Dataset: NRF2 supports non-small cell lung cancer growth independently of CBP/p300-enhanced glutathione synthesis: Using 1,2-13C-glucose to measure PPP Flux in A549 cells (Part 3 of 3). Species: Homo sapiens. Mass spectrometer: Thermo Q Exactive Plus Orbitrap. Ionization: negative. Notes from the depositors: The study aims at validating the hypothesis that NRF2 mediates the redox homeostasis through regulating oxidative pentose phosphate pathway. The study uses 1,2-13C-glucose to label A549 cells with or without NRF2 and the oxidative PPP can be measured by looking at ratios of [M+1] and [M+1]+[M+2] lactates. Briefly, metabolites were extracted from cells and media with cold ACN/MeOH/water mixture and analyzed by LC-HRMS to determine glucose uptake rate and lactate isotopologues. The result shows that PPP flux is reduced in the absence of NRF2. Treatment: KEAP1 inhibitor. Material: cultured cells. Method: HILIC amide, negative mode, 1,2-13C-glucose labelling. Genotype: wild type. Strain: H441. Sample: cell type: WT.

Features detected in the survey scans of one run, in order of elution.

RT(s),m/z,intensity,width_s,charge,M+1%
128,350.867,7.6e5,32,-,-
128,173.828,3.3e5,17,-,-
128,351.069,3.0e5,6,-,-
128,153.868,5.4e5,20,-,-
128,134.896,4.0e5,2,-,-
128,134.046,2.3e6,10,1,8
128,171.831,1.1e6,21,-,-
129,444.770,4.4e5,8,-,-
129,61.017,3.9e6,2,-,-
129,178.050,1.6e6,8,-,-
129,135.894,1.5e6,7,-,-
130,222.090,3.4e6,3,1,10
130,61.017,3.5e6,6,-,-
131,136.891,4.5e6,3,-,-
131,158.938,1.1e6,53,-,-
131,249.102,3.7e5,7,-,-
131,95.983,3.5e5,3,-,-
132,135.894,1.6e6,3,-,-
132,145.024,4.2e5,5,-,-
132,213.017,4.1e5,18,1,20
132,188.092,3.0e5,15,-,-
132,192.052,3.4e5,5,-,-
133,137.891,5.4e5,56,-,-
133,164.983,3.4e5,13,-,-
133,136.891,4.5e6,7,-,-
133,138.986,3.0e5,21,-,-
133,136.862,4.4e6,46,-,-
133,132.869,3.1e5,3,-,-
134,225.064,4.0e5,6,-,-
134,79.956,6.9e5,2,-,-
134,122.975,8.6e5,2,-,-
135,61.017,3.2e6,1,-,-
135,245.034,1.1e6,11,1,7
135,135.030,4.9e5,6,-,-
135,243.028,4.7e5,9,-,-
136,115.039,4.3e5,12,-,-
137,250.071,1.1e6,9,1,11
137,243.062,8.2e5,7,-,-
137,116.933,6.1e5,10,-,-
137,282.039,2.9e5,6,-,-
